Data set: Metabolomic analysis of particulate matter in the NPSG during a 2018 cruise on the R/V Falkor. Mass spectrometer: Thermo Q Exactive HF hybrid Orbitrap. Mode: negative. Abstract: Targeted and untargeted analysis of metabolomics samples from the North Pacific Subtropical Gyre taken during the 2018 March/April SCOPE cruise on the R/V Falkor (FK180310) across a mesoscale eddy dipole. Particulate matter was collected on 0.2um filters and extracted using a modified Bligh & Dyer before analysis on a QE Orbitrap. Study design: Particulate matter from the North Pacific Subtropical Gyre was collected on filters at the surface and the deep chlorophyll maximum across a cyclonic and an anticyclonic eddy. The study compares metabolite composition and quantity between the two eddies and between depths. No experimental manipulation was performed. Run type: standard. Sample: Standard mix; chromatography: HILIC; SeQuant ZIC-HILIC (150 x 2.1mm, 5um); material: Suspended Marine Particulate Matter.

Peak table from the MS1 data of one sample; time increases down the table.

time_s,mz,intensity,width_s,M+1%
629,157.051,3.6e5,9,-
629,66.009,3.6e5,5,-
629,122.035,3.4e5,7,-
629,123.055,3.4e5,12,-
629,131.035,3.1e5,11,-
629,65.997,2.6e5,11,-
629,108.019,2.5e5,4,-
629,107.024,2.3e5,15,-
629,162.066,2.1e5,14,-
629,177.077,1.7e5,8,-
629,97.040,1.6e5,13,-
629,75.008,1.5e5,14,-
629,125.035,1.4e5,12,-
629,60.978,1.3e5,6,-
629,137.035,1.0e5,9,-
629,144.056,9.3e4,11,-
629,415.541,1.0e5,5,-
630,76.997,1.2e5,63,-
630,107.933,9.6e4,18,-
630,117.091,6.9e4,6,-
631,61.027,3.0e5,51,-
631,93.008,1.5e5,16,-
631,61.004,1.3e5,11,-
631,424.561,1.0e5,7,-
632,61.017,4.5e5,8,-
632,213.073,1.1e5,53,-
633,141.965,1.0e5,5,-
634,83.993,1.1e5,16,-
634,435.546,1.0e5,11,-
635,105.959,1.0e5,7,-
635,300.924,8.3e4,10,-
635,173.977,7.0e4,5,-
636,118.050,2.3e5,14,-
636,310.898,1.2e5,12,-
636,404.057,1.1e5,6,-
637,158.030,1.6e5,18,-
638,101.023,7.9e4,11,-
638,123.901,2.6e5,59,-
639,65.013,3.6e5,5,-
639,163.062,3.4e5,5,-
639,82.029,3.1e5,4,-
639,138.066,2.4e5,7,-
639,65.997,1.9e5,8,-
639,110.035,1.7e5,5,-
639,99.019,1.5e5,14,-
639,186.078,1.4e5,13,-
639,78.918,1.0e5,10,-
639,207.953,8.8e4,8,-
639,121.040,8.8e4,11,-
640,60.957,2.9e5,46,-
640,157.997,2.8e5,67,-
640,117.003,8.0e4,23,-
641,143.555,2.0e5,13,-
641,249.970,1.5e5,113,-
642,310.090,2.8e5,14,-
642,158.007,6.7e4,6,-
643,289.123,2.2e5,17,-
643,60.974,1.3e5,7,-
643,158.963,1.3e5,21,-
644,61.036,1.3e5,4,-
646,144.056,8.8e4,6,-
647,100.984,4.3e5,4,-
647,172.976,3.3e5,384,-
647,122.035,2.8e5,11,-
647,111.055,1.5e5,13,-
647,80.011,1.5e5,19,-
647,110.035,1.3e5,7,-
647,108.019,1.1e5,12,-
647,173.977,9.9e4,16,-
647,213.149,9.1e4,11,-
647,171.138,7.0e4,6,-
647,168.014,1.3e5,13,-
647,174.048,8.9e4,11,-
647,105.959,6.2e4,11,-
648,185.041,1.0e5,14,-
648,206.075,8.3e4,9,-
649,60.957,1.9e5,10,-
649,61.010,1.6e5,9,-
649,61.009,1.2e5,26,-
649,128.034,1.0e5,11,-
650,363.079,3.5e5,12,20
650,227.333,1.8e5,25,-
651,213.025,1.1e5,12,-
651,185.082,9.1e4,14,-
653,342.112,3.6e5,11,21
653,115.039,1.4e5,79,-
654,129.091,1.1e5,24,-
654,311.898,8.9e4,17,-
655,207.953,1.1e5,16,-
656,82.029,3.2e5,11,-
656,68.013,2.9e5,11,-
656,125.035,1.1e5,9,-
656,65.997,2.0e5,10,-
656,110.035,1.6e5,9,-
656,124.051,1.5e5,10,-
656,95.024,1.5e5,21,-
656,114.018,1.3e5,7,-
656,138.066,1.2e5,17,-
657,83.993,9.4e4,11,-
657,141.965,7.4e4,12,-
658,61.008,1.2e5,14,-
658,198.078,1.1e5,10,-
658,89.023,8.9e4,6,-
659,158.963,1.5e5,15,-
659,171.025,1.2e5,12,-
659,146.071,1.0e5,9,-
660,60.869,4.5e5,6,-
660,131.045,2.7e5,16,-
660,227.337,1.2e5,9,-
661,148.051,3.1e5,12,-
661,92.024,3.1e5,13,-
661,134.985,1.5e5,51,-
661,152.970,1.5e5,59,-
661,201.077,7.0e4,15,-
662,78.918,1.1e5,6,-
663,147.067,1.1e5,9,-
664,107.043,2.7e5,12,-
664,90.009,2.6e5,10,-
664,102.055,1.9e5,11,-
664,142.962,6.8e4,10,-
665,560.876,2.4e5,68,-
665,808.120,9.7e4,9,-
665,766.110,8.8e4,6,-
665,61.036,1.6e5,33,-
665,149.994,7.6e4,5,-
666,137.940,1.8e5,42,-
667,206.952,4.5e5,234,-
667,75.008,1.3e5,26,-
668,382.551,2.0e5,39,-
668,227.335,1.7e5,13,-
668,215.092,9.8e4,10,-
669,300.924,1.1e5,24,-
669,192.976,9.6e4,41,-
669,206.075,8.8e4,13,-
671,61.002,3.3e5,10,-
671,189.040,1.0e5,18,-
672,60.957,3.4e5,16,-
672,74.024,1.7e5,35,-
672,346.872,1.4e5,24,-
672,61.009,1.3e5,29,-
673,114.973,9.6e4,5,-
673,311.398,9.3e4,13,-
674,60.967,4.5e5,14,-
674,144.014,1.6e5,14,-
674,115.039,1.1e5,11,-
674,136.957,1.1e5,56,-
674,207.953,1.0e5,18,-
674,171.138,8.8e4,16,-
675,125.899,1.2e5,52,-
676,104.034,1.6e5,15,-
676,156.942,1.2e5,9,-
676,149.046,1.1e5,7,-
677,94.989,5.0e5,15,-
677,63.999,1.2e5,10,-
677,127.039,1.1e5,32,-
677,230.954,9.3e4,15,-
677,141.965,9.2e4,10,-
677,101.034,7.1e4,7,-
679,82.029,4.1e5,4,-
679,66.009,4.1e5,7,-
679,138.066,2.0e5,6,-
679,111.055,1.9e5,16,-
679,208.949,1.5e5,36,-
679,121.040,1.1e5,7,-
680,148.051,4.3e5,10,-
680,131.035,3.6e5,13,-
680,122.035,3.4e5,5,-
680,133.051,3.0e5,5,-
680,61.027,2.6e5,24,-
680,175.061,2.5e5,5,-
680,90.009,2.2e5,4,-
680,162.066,2.1e5,8,-
680,144.056,1.9e5,5,-
680,189.078,1.7e5,6,-
680,198.078,1.5e5,12,-
680,172.062,1.4e5,7,-
680,133.040,8.6e4,4,-
681,105.045,5.0e5,4,-
681,171.067,4.8e5,6,-
681,161.045,4.2e5,70,-
681,130.040,4.2e5,10,-
681,120.056,4.0e5,6,-
681,157.051,3.8e5,7,-
681,93.008,2.1e5,5,-
681,134.969,1.2e5,19,-
682,150.959,1.8e5,32,-
682,100.039,1.2e5,17,-
682,152.970,1.2e5,20,-
683,107.933,1.2e5,34,-
683,129.091,1.0e5,20,-
683,310.898,1.0e5,5,-
683,134.985,1.3e5,51,-
683,99.044,1.3e5,60,-
684,60.957,2.6e5,22,-
684,117.018,2.2e5,8,-
684,61.009,1.7e5,20,-
684,61.004,1.7e5,8,-
684,60.979,1.4e5,21,-
684,135.970,1.2e5,22,-
684,250.963,9.8e4,8,-
